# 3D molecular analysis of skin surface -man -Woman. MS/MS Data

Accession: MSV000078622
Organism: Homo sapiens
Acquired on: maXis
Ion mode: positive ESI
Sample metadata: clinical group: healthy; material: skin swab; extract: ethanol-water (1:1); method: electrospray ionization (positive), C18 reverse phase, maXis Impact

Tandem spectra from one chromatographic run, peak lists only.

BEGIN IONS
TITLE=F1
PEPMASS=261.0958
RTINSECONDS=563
259.117 87
259.084 61
239.097 71
234.763 19
223.017 65
135.003 76
132.985 40
122.102 69
119.858 100
118.156 85
END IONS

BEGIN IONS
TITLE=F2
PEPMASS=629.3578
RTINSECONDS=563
627.503 64
627.430 67
627.374 96
627.368 79
627.346 73
626.855 79
619.032 90
605.149 69
604.067 64
596.413 78
566.873 87
536.949 72
468.301 63
452.981 81
359.046 70
356.032 67
331.091 76
319.018 78
272.203 100
233.183 63
231.191 66
226.947 87
END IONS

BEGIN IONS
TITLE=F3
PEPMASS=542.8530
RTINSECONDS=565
541.250 23
541.209 19
540.889 23
540.829 23
540.256 23
522.381 20
507.309 22
485.786 23
474.787 26
407.948 22
406.946 100
404.924 21
372.307 26
362.926 23
338.985 29
338.963 24
336.924 24
270.975 46
226.957 33
200.952 24
136.013 32
135.019 21
END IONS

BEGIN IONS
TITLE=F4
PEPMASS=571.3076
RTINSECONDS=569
569.414 25
569.364 24
569.314 100
569.176 20
554.034 23
550.694 26
503.189 25
500.893 22
444.886 20
432.925 20
368.970 25
365.192 21
364.975 24
362.918 25
289.133 28
288.957 34
270.976 21
265.958 37
231.061 31
226.953 27
191.110 28
162.057 29
END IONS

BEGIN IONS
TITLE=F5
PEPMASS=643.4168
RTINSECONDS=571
641.586 100
641.436 20
641.405 20
641.316 17
640.949 45
640.797 18
640.586 82
640.450 44
619.413 16
607.373 18
514.898 20
484.961 17
462.895 16
434.180 21
348.261 19
311.292 28
286.725 18
284.273 18
283.263 53
279.200 15
270.982 17
256.913 17
END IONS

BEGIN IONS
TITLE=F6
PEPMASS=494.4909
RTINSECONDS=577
492.753 48
492.087 45
491.261 48
491.231 47
451.124 37
438.224 42
416.785 45
381.335 41
362.948 60
326.979 62
319.061 42
315.007 57
298.349 46
294.932 80
270.975 46
270.319 100
270.098 58
242.274 48
226.957 80
197.911 43
158.965 52
120.994 42
END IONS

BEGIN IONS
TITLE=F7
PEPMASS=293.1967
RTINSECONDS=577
291.149 19
277.192 19
277.119 12
274.221 19
273.220 67
226.956 15
170.047 17
162.141 29
161.138 17
160.135 100
159.971 13
158.967 49
158.019 14
142.129 27
140.110 22
130.130 19
81.092 22
END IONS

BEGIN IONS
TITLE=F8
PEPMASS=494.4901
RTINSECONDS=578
492.768 34
492.277 29
491.324 25
436.095 25
429.335 24
362.931 32
357.886 26
298.372 27
298.346 42
294.935 32
289.905 29
277.176 32
271.320 29
270.989 23
270.317 33
262.117 37
242.284 26
226.955 100
226.894 26
207.989 29
184.886 29
135.004 38
END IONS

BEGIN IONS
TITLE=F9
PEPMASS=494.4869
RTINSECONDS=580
492.285 26
492.176 24
482.454 24
473.986 24
404.956 30
364.862 29
342.132 36
306.191 26
301.084 34
298.363 28
294.938 28
288.951 29
271.983 31
271.304 23
270.320 37
243.304 30
226.954 100
224.097 33
223.032 33
158.971 36
136.011 28
135.010 26
END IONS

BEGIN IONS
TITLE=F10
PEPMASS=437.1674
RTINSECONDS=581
435.364 98
435.279 86
435.210 100
435.156 64
435.090 57
432.901 48
392.881 74
388.849 76
371.149 52
348.871 24
320.861 55
300.204 45
282.900 76
268.150 65
262.910 78
216.937 69
207.135 71
185.051 78
154.116 55
122.093 52
END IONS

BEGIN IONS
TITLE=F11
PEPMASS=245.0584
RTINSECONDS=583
243.077 64
243.052 76
176.025 100
171.039 90
END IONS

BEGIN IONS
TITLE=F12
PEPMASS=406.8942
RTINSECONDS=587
405.271 26
405.201 26
405.172 21
364.162 28
359.163 17
358.299 23
341.145 24
337.128 23
333.303 28
320.858 33
286.863 23
282.846 27
273.135 22
270.978 100
163.876 28
158.019 19
136.006 27
135.008 32
134.020 38
END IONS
